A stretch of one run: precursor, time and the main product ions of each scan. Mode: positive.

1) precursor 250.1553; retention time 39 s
|m/z|Height|
|:---|:---|
|160.0397|15|
|163.0382|5|
|205.0972|96|
|218.1171|5|
|245.0851|4|
|245.1218|5|
|250.1566|100|

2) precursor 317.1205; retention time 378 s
|m/z|Height|
|:---|:---|
|214.1589|1|
|229.1827|3|
|230.1855|1|
|271.1346|1|
|299.1020|1|
|299.1365|1|
|317.1211|100|

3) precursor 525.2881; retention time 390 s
|m/z|Height|
|:---|:---|
|525.1902|6|
|525.2268|12|
|525.3051|100|
|525.3862|3|

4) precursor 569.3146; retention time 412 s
|m/z|Height|
|:---|:---|
|122.0713|100|

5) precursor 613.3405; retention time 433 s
|m/z|Height|
|:---|:---|
|122.0714|100|

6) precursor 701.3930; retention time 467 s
|m/z|Height|
|:---|:---|
|122.0710|100|

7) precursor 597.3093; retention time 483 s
|m/z|Height|
|:---|:---|
|122.0715|100|

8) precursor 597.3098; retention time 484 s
|m/z|Height|
|:---|:---|
|122.0715|100|

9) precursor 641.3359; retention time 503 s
|m/z|Height|
|:---|:---|
|122.0712|100|

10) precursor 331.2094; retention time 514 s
|m/z|Height|
|:---|:---|
|330.1674|1|
|330.2059|1|
|330.2431|10|
|331.1602|3|
|331.1740|3|
|331.2095|100|

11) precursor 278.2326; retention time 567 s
|m/z|Height|
|:---|:---|
|202.0164|45|
|204.1021|58|
|218.0820|73|
|218.1181|62|
|233.1326|60|
|246.1128|100|
|260.1300|49|
|260.1662|47|

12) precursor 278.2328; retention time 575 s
|m/z|Height|
|:---|:---|
|218.1158|100|
|233.1319|74|
|260.1293|67|

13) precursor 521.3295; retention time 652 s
|m/z|Height|
|:---|:---|
|521.2324|7|
|521.2676|10|
|521.3461|100|

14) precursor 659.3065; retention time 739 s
|m/z|Height|
|:---|:---|
|100.1119|21|
|130.0283|6|
|149.0233|100|
|166.0495|4|
|229.1337|13|
|230.1175|15|
|248.1280|27|
|376.1657|8|
|394.1760|23|

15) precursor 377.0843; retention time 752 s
|m/z|Height|
|:---|:---|
|149.0227|11|
|151.0752|10|
|193.0494|11|
|239.1059|9|
|245.1166|12|
|285.1486|11|
|287.1280|10|
|303.1602|10|
|345.1688|20|
|377.0877|100|

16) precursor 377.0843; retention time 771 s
|m/z|Height|
|:---|:---|
|145.1024|51|
|149.0228|87|
|151.0755|49|
|193.0505|100|
|225.0927|53|
|229.1236|53|
|253.1609|49|
|257.1557|65|
|317.1768|67|
|345.1742|53|

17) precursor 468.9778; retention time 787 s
|m/z|Height|
|:---|:---|
|169.0134|26|
|174.0677|64|
|175.0755|20|
|186.0161|11|
|300.9719|5|
|324.0634|3|
|326.9518|5|
|468.9784|100|

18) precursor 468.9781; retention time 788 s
|m/z|Height|
|:---|:---|
|169.0134|27|
|174.0677|63|
|175.0753|20|
|186.0160|11|
|300.9722|5|
|324.0633|3|
|326.9518|6|
|468.9783|100|

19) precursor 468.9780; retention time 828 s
|m/z|Height|
|:---|:---|
|169.0132|22|
|174.0675|45|
|175.0753|14|
|186.0158|9|
|300.9721|5|
|324.0626|3|
|326.9511|5|
|327.0477|2|
|341.0654|2|
|468.9778|100|

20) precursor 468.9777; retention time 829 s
|m/z|Height|
|:---|:---|
|169.0134|20|
|174.0677|47|
|175.0756|14|
|186.0160|9|
|300.9722|5|
|324.0627|2|
|326.9516|5|
|327.0501|2|
|342.0740|2|
|468.9784|100|

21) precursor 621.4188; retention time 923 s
|m/z|Height|
|:---|:---|
|149.0225|100|
|184.0735|99|

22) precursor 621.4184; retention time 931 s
|m/z|Height|
|:---|:---|
|149.0240|100|

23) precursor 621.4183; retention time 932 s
|m/z|Height|
|:---|:---|
|149.0236|57|
|184.0742|100|
|193.0507|64|

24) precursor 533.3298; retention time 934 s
|m/z|Height|
|:---|:---|
|533.2294|6|
|533.2662|11|
|533.3466|100|
|533.4290|3|

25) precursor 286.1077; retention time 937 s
|m/z|Height|
|:---|:---|
|242.1133|8|
|258.0759|6|
|268.0953|26|
|271.1111|5|
|286.1056|100|

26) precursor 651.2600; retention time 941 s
|m/z|Height|
|:---|:---|
|336.1212|75|
|337.1244|100|
|338.1270|72|

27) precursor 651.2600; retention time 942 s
|m/z|Height|
|:---|:---|
|336.1212|69|
|337.0902|4|
|337.1245|100|
|338.1270|67|

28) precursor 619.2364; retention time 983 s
|m/z|Height|
|:---|:---|
|149.0235|85|
|189.0544|20|
|193.0497|23|
|255.0841|100|
|293.1027|21|
|341.0660|29|
|387.1411|25|
|405.1526|27|
|503.1530|28|
|547.2335|24|

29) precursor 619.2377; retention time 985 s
|m/z|Height|
|:---|:---|
|149.0236|100|
|189.0550|26|
|193.0499|31|
|249.0764|18|
|255.0851|20|
|293.1026|24|
|295.1176|13|
|307.1184|24|
|341.0661|35|
|385.0929|19|

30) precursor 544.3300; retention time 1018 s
|m/z|Height|
|:---|:---|
|86.0963|12|
|124.9997|10|
|149.0238|8|
|184.0735|100|
|185.0771|42|
|186.0779|29|

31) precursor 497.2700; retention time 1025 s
|m/z|Height|
|:---|:---|
|89.0419|67|
|124.9999|100|
|143.0106|5|
|187.0191|69|
|311.2585|13|

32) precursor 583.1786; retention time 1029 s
|m/z|Height|
|:---|:---|
|149.0238|66|
|163.0400|17|
|184.0733|98|
|193.0501|99|
|217.0874|21|
|279.1232|100|
|305.0624|48|
|351.1492|27|
|373.1260|38|
|539.1697|22|

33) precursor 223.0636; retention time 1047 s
|m/z|Height|
|:---|:---|
|181.1010|24|
|193.0647|26|
|195.0815|16|
|195.1164|38|
|198.0462|19|
|203.0495|51|
|207.0315|34|
|208.1260|17|
|211.0541|27|
|217.0651|100|

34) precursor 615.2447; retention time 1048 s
|m/z|Height|
|:---|:---|
|492.1787|19|
|498.2393|14|
|521.2347|40|
|523.2140|100|
|524.2186|24|
|542.2341|92|
|543.2395|35|
|553.2634|20|
|571.2760|91|
|572.2800|22|

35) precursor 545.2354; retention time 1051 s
|m/z|Height|
|:---|:---|
|86.0974|6|
|124.9998|7|
|184.0732|100|
|185.0767|16|
|253.1068|5|
|321.1696|11|
|361.1615|5|
|459.1620|22|
|545.2357|46|

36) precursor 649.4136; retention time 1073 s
|m/z|Height|
|:---|:---|
|75.9279|37|
|115.0542|36|
|149.0246|65|
|184.0739|100|
|196.0148|36|
|253.1094|55|
|307.3588|36|
|321.1744|91|
|556.5150|35|
|563.2670|89|

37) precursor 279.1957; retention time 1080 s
|m/z|Height|
|:---|:---|
|145.1015|39|
|163.1120|98|
|191.1072|35|
|193.1228|30|
|201.1642|39|
|205.1592|33|
|219.1748|100|
|229.1592|34|
|247.1697|69|
|279.1973|65|

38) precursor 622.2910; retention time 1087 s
|m/z|Height|
|:---|:---|
|147.1173|4|
|156.1023|26|
|184.0737|7|
|432.2678|10|
|450.2781|12|
|488.3052|9|
|506.3037|37|
|524.2169|6|
|524.2524|10|
|524.3304|100|

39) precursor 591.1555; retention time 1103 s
|m/z|Height|
|:---|:---|
|139.0731|12|
|155.0680|10|
|213.1101|12|
|313.1984|5|
|329.1934|8|
|371.2411|23|
|427.2676|7|
|429.2337|5|
|429.2827|100|
|499.1530|8|

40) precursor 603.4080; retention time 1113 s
|m/z|Height|
|:---|:---|
|561.2952|13|
|561.3820|100|
|562.3851|36|

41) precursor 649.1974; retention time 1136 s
|m/z|Height|
|:---|:---|
|139.0730|16|
|155.0681|11|
|184.0739|10|
|213.1097|7|
|255.1568|6|
|271.1522|11|
|387.2355|8|
|429.2829|22|
|485.3098|7|
|487.3248|100|

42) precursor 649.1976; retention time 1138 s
|m/z|Height|
|:---|:---|
|139.0730|13|
|155.0678|10|
|184.0732|7|
|213.1094|8|
|271.1516|8|
|371.2407|7|
|387.2351|7|
|429.2821|18|
|485.3081|6|
|487.3244|100|

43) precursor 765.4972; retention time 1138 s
|m/z|Height|
|:---|:---|
|116.5494|57|
|206.4761|100|
|569.5181|55|

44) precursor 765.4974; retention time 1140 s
|m/z|Height|
|:---|:---|
|59.9600|27|
|67.0408|28|
|115.0762|29|
|149.0236|42|
|155.9328|26|
|184.0738|100|
|217.2761|26|
|329.3611|27|
|368.8095|26|
|381.2755|31|

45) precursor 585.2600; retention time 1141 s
|m/z|Height|
|:---|:---|
|468.2422|6|
|479.2739|8|
|497.2830|13|
|505.2663|19|
|523.2780|9|
|539.2822|6|
|540.2856|8|
|541.1708|5|
|541.2065|11|
|541.2893|100|

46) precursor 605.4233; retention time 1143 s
|m/z|Height|
|:---|:---|
|184.0732|100|
|437.2459|74|

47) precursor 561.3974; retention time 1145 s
|m/z|Height|
|:---|:---|
|393.2105|100|

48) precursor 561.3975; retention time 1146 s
|m/z|Height|
|:---|:---|
|393.2099|100|

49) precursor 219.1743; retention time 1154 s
|m/z|Height|
|:---|:---|
|203.1432|11|
|219.1744|100|

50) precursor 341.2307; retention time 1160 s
|m/z|Height|
|:---|:---|
|119.0853|1|
|133.1010|1|
|149.0232|1|
|193.0489|1|
|267.1745|1|
|281.1542|1|
|281.1889|1|
|309.1853|1|
|339.1664|1|
|341.2305|100|

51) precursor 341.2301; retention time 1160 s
|m/z|Height|
|:---|:---|
|121.1009|1|
|145.1008|1|
|149.0234|2|
|193.0495|1|
|281.1552|1|
|341.2304|100|

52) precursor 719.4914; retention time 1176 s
|m/z|Height|
|:---|:---|
|184.0730|100|
|677.4786|60|

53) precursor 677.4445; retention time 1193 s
|m/z|Height|
|:---|:---|
|93.0700|18|
|184.0738|100|
|215.1092|17|
|509.2734|36|

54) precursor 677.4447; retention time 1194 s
|m/z|Height|
|:---|:---|
|184.0732|100|
|309.3117|81|
|509.2688|89|

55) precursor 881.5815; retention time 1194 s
|m/z|Height|
|:---|:---|
|227.2397|94|
|252.9081|94|
|312.8300|93|
|315.3643|96|
|590.1115|90|
|812.9355|100|

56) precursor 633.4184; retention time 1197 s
|m/z|Height|
|:---|:---|
|53.9366|23|
|117.0551|24|
|121.1011|32|
|184.0733|75|
|216.1153|24|
|224.8784|24|
|310.2100|25|
|465.2331|100|
|479.7430|23|
|591.2238|23|

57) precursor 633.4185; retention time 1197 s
|m/z|Height|
|:---|:---|
|158.0964|24|
|184.0733|53|
|203.1411|24|
|465.2309|100|

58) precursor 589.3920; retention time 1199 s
|m/z|Height|
|:---|:---|
|421.2039|100|

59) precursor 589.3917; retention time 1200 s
|m/z|Height|
|:---|:---|
|421.2052|100|

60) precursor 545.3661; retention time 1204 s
|m/z|Height|
|:---|:---|
|377.1800|100|

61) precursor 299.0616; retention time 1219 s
|m/z|Height|
|:---|:---|
|225.1648|46|
|239.1078|47|
|239.1428|57|
|239.1804|43|
|253.1950|57|
|267.1175|83|
|267.1768|45|
|271.1479|100|
|281.1911|56|
|284.1204|88|

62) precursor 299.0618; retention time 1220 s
|m/z|Height|
|:---|:---|
|173.1326|58|
|197.1331|78|
|225.1297|57|
|239.1447|66|
|253.1607|63|
|267.1189|71|
|271.1494|89|
|279.0833|61|
|281.1564|58|
|284.1205|100|

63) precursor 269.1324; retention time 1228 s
|m/z|Height|
|:---|:---|
|185.1320|1|
|199.1114|1|
|209.1328|1|
|213.1263|1|
|227.1432|1|
|241.1960|1|
|249.0342|1|
|251.1801|1|
|254.1093|2|
|269.1328|100|

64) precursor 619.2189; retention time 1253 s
|m/z|Height|
|:---|:---|
|443.2234|10|
|471.2186|20|
|472.2263|100|
|486.2172|6|
|487.2125|21|
|488.2215|24|
|497.1971|24|
|498.2043|25|
|532.2266|48|
|559.2293|7|

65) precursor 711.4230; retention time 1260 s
|m/z|Height|
|:---|:---|
|134.0699|18|
|177.0887|58|
|261.1461|56|
|273.1462|100|
|339.1927|24|
|353.2087|26|
|355.1857|25|
|383.2202|26|
|431.2568|31|
|447.2504|65|

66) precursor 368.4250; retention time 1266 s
|m/z|Height|
|:---|:---|
|360.0020|1|
|368.4254|100|

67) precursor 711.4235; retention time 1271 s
|m/z|Height|
|:---|:---|
|100.1117|10|
|134.0706|12|
|144.1026|11|
|177.0886|63|
|261.1464|58|
|273.1463|100|
|287.1620|26|
|381.2039|11|
|472.3639|11|
|474.3789|14|

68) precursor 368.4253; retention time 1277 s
|m/z|Height|
|:---|:---|
|366.1157|1|
|368.4255|100|

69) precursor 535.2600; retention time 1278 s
|m/z|Height|
|:---|:---|
|502.2281|7|
|507.2677|8|
|516.2475|13|
|517.1547|4|
|517.1871|6|
|517.2506|100|
|535.2610|24|

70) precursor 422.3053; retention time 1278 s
|m/z|Height|
|:---|:---|
|293.1776|18|
|320.2011|78|
|334.2170|100|
|335.2247|60|
|362.2482|69|
|364.2642|30|
|367.2142|32|
|377.2715|70|
|390.2799|29|
|422.3090|97|

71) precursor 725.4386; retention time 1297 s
|m/z|Height|
|:---|:---|
|109.0258|20|
|134.0707|23|
|177.0887|100|
|184.0737|27|
|261.1459|99|
|273.1466|55|
|339.1931|25|
|355.1887|32|
|381.2022|34|
|447.2505|39|

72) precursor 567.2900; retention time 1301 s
|m/z|Height|
|:---|:---|
|462.2338|15|
|463.2461|18|
|479.2853|31|
|507.2832|21|
|517.2524|24|
|538.2653|37|
|539.3101|39|
|549.2110|15|
|549.2963|100|
|552.2833|19|

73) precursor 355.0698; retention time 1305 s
|m/z|Height|
|:---|:---|
|73.0466|6|
|91.0572|100|
|109.0679|5|
|114.0732|12|
|268.9783|25|
|285.0096|50|
|286.9890|21|
|303.0202|35|
|304.9996|6|

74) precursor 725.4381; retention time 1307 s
|m/z|Height|
|:---|:---|
|177.0883|21|
|259.1320|5|
|273.1464|55|
|329.1727|60|
|344.1988|6|
|353.2134|6|
|365.2087|19|
|381.2036|100|
|396.2278|16|

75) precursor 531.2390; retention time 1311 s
|m/z|Height|
|:---|:---|
|443.2222|1|
|444.2314|2|
|458.2473|16|
|459.2528|8|
|485.2315|2|
|487.2601|1|
|503.2470|4|
|513.2278|1|
|516.2293|1|
|531.2391|100|

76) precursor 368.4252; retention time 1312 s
|m/z|Height|
|:---|:---|
|360.0042|1|
|366.1099|1|
|368.4253|100|

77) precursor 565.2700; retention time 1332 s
|m/z|Height|
|:---|:---|
|478.2365|12|
|481.2503|9|
|494.2332|6|
|503.2423|7|
|504.2461|15|
|505.2506|100|
|506.2581|49|
|537.2094|6|
|537.2769|82|
|565.2722|14|

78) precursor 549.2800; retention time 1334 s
|m/z|Height|
|:---|:---|
|435.2548|12|
|447.2175|5|
|488.2600|5|
|505.2569|7|
|517.2570|13|
|518.2620|6|
|520.2906|8|
|521.2919|21|
|522.2944|6|
|549.2848|100|

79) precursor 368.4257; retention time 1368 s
|m/z|Height|
|:---|:---|
|79.0714|1|
|85.0974|1|
|85.8855|1|
|99.0589|1|
|110.9966|1|
|148.8557|1|
|149.9182|1|
|197.9431|1|
|219.1878|1|
|368.4254|100|

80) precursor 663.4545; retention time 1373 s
|m/z|Height|
|:---|:---|
|327.0791|4|
|383.1408|29|
|439.1282|4|
|439.1545|5|
|439.2034|75|
|495.1765|5|
|495.2089|9|
|495.2662|100|
|551.3474|6|

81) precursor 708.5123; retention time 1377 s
|m/z|Height|
|:---|:---|
|227.2007|80|
|236.1495|14|
|383.1400|7|
|439.2034|39|
|472.3631|5|
|495.2660|100|
|551.3296|23|

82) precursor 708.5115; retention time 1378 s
|m/z|Height|
|:---|:---|
|227.2006|14|
|236.1491|8|
|383.1408|7|
|439.2037|34|
|495.1761|6|
|495.2094|10|
|495.2806|100|
|551.3483|19|

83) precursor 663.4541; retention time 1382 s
|m/z|Height|
|:---|:---|
|327.0779|4|
|383.1403|28|
|439.1544|5|
|439.2039|79|
|495.2085|9|
|495.2666|100|
|551.3497|4|

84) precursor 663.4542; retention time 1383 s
|m/z|Height|
|:---|:---|
|327.0780|4|
|383.1410|26|
|439.1535|4|
|439.2034|81|
|495.1762|5|
|495.2068|8|
|495.2661|100|
|551.3458|6|

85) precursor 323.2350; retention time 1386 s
|m/z|Height|
|:---|:---|
|124.9630|65|
|137.0486|61|
|149.0232|90|
|152.8483|57|
|155.0578|60|
|163.0394|100|
|189.0552|69|
|247.9214|64|
|272.9370|59|
|288.0032|71|

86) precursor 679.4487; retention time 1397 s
|m/z|Height|
|:---|:---|
|145.0608|16|
|381.1300|7|
|383.1413|10|
|437.1880|41|
|439.2029|23|
|451.2115|8|
|493.2503|100|
|495.2650|22|
|511.2643|9|
|549.3297|59|

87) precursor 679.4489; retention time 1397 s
|m/z|Height|
|:---|:---|
|145.0608|13|
|381.1305|11|
|383.1395|30|
|437.1879|53|
|439.2027|55|
|455.1990|14|
|493.2501|100|
|495.2803|22|
|511.2610|30|
|549.3320|54|

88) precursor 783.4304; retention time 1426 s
|m/z|Height|
|:---|:---|
|270.9864|32|
|273.1807|23|
|289.0002|7|
|329.0273|29|
|453.2924|5|
|555.1562|12|
|555.2402|100|

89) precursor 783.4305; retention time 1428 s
|m/z|Height|
|:---|:---|
|198.9648|4|
|270.9864|29|
|273.1801|27|
|288.9980|6|
|329.0282|31|
|555.2214|100|

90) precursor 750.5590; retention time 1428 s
|m/z|Height|
|:---|:---|
|71.0854|8|
|76.0569|5|
|77.8910|5|
|167.0197|5|
|175.8015|5|
|251.0477|5|
|327.0780|100|
|341.2087|5|
|453.2190|79|
|579.3798|34|

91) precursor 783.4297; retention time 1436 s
|m/z|Height|
|:---|:---|
|270.9861|32|
|273.1801|23|
|288.9972|7|
|329.0279|35|
|555.2207|100|

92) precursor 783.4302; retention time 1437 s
|m/z|Height|
|:---|:---|
|198.9638|4|
|270.9867|27|
|273.1809|22|
|288.9967|5|
|329.0278|30|
|453.2860|4|
|555.1516|10|
|555.2219|100|

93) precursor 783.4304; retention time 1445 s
|m/z|Height|
|:---|:---|
|270.9855|28|
|273.1802|24|
|288.9968|9|
|329.0272|30|
|453.2914|7|
|555.1113|7|
|555.2209|100|

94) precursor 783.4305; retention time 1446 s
|m/z|Height|
|:---|:---|
|270.9861|29|
|273.1806|24|
|288.9995|4|
|329.0272|34|
|555.1553|10|
|555.2395|100|

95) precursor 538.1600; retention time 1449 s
|m/z|Height|
|:---|:---|
|91.0572|32|
|149.0450|18|
|167.0555|62|
|168.0547|12|
|169.0519|16|
|299.0616|96|
|300.0622|49|
|301.0593|100|
|346.9746|33|
|361.0261|14|

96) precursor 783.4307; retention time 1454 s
|m/z|Height|
|:---|:---|
|270.9861|27|
|273.1800|22|
|288.9978|5|
|329.0277|32|
|555.1514|9|
|555.2377|100|

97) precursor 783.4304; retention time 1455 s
|m/z|Height|
|:---|:---|
|270.9863|24|
|273.1808|20|
|288.9976|6|
|329.0284|32|
|555.1555|12|
|555.2401|100|

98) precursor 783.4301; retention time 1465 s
|m/z|Height|
|:---|:---|
|270.9859|32|
|273.1796|22|
|288.9998|6|
|329.0276|39|
|453.2916|4|
|555.1563|13|
|555.2409|100|

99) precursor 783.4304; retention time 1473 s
|m/z|Height|
|:---|:---|
|170.9807|4|
|270.9863|27|
|273.1799|20|
|285.2431|5|
|288.9986|10|
|329.0276|34|
|453.2938|5|
|555.1500|7|
|555.2211|100|

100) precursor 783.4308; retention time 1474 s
|m/z|Height|
|:---|:---|
|270.9864|37|
|273.1804|20|
|285.2464|6|
|289.0003|5|
|304.8300|4|
|311.2596|5|
|329.0280|35|
|453.2953|6|
|555.1556|13|
|555.2409|100|

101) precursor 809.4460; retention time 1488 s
|m/z|Height|
|:---|:---|
|270.9859|68|
|273.1800|24|
|288.9963|14|
|299.1958|23|
|329.0278|70|
|555.2209|100|
|556.2241|25|
|581.2365|77|
|582.2403|24|
|809.4441|13|

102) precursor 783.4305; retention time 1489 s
|m/z|Height|
|:---|:---|
|270.9861|35|
|273.1803|22|
|288.9969|8|
|329.0281|37|
|453.2846|4|
|555.2214|100|
|556.2245|25|
|783.4305|8|

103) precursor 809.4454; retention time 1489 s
|m/z|Height|
|:---|:---|
|270.9862|79|
|273.1803|25|
|288.9966|16|
|299.1960|26|
|329.0282|84|
|330.0310|13|
|555.2214|100|
|556.2245|46|
|581.2371|74|
|582.2405|45|

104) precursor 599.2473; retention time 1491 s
|m/z|Height|
|:---|:---|
|198.9638|14|
|228.9755|5|
|244.0448|4|
|270.9864|100|
|288.9964|16|
|345.0233|34|

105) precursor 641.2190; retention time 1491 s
|m/z|Height|
|:---|:---|
|195.0044|4|
|270.9876|17|
|345.0268|5|
|573.1632|10|
|573.2527|100|

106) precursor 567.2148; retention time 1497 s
|m/z|Height|
|:---|:---|
|161.0125|16|
|162.9913|14|
|201.0068|23|
|264.9685|39|
|282.9795|100|
|300.9906|98|
|303.1849|66|
|305.9971|19|
|341.2000|17|
|359.2109|18|

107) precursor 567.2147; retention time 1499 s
|m/z|Height|
|:---|:---|
|201.0083|18|
|219.0182|12|
|264.9694|35|
|282.9795|100|
|285.1774|11|
|300.9902|79|
|303.1840|47|
|305.9978|15|
|359.2167|16|
|375.0342|16|

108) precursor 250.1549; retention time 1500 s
|m/z|Height|
|:---|:---|
|65.0811|4|
|132.0257|4|
|160.0393|17|
|203.8811|7|
|204.1003|4|
|205.0973|81|
|224.9279|8|
|226.8975|6|
|226.9220|7|
|250.1573|100|

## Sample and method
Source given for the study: environmental samples
Mass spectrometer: Q Exactive
Preparation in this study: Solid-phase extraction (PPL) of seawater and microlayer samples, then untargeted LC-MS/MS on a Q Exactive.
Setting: seaspray mesocosm
Extract: solid-phase extraction (PPL)
Material: total organic matter
Study: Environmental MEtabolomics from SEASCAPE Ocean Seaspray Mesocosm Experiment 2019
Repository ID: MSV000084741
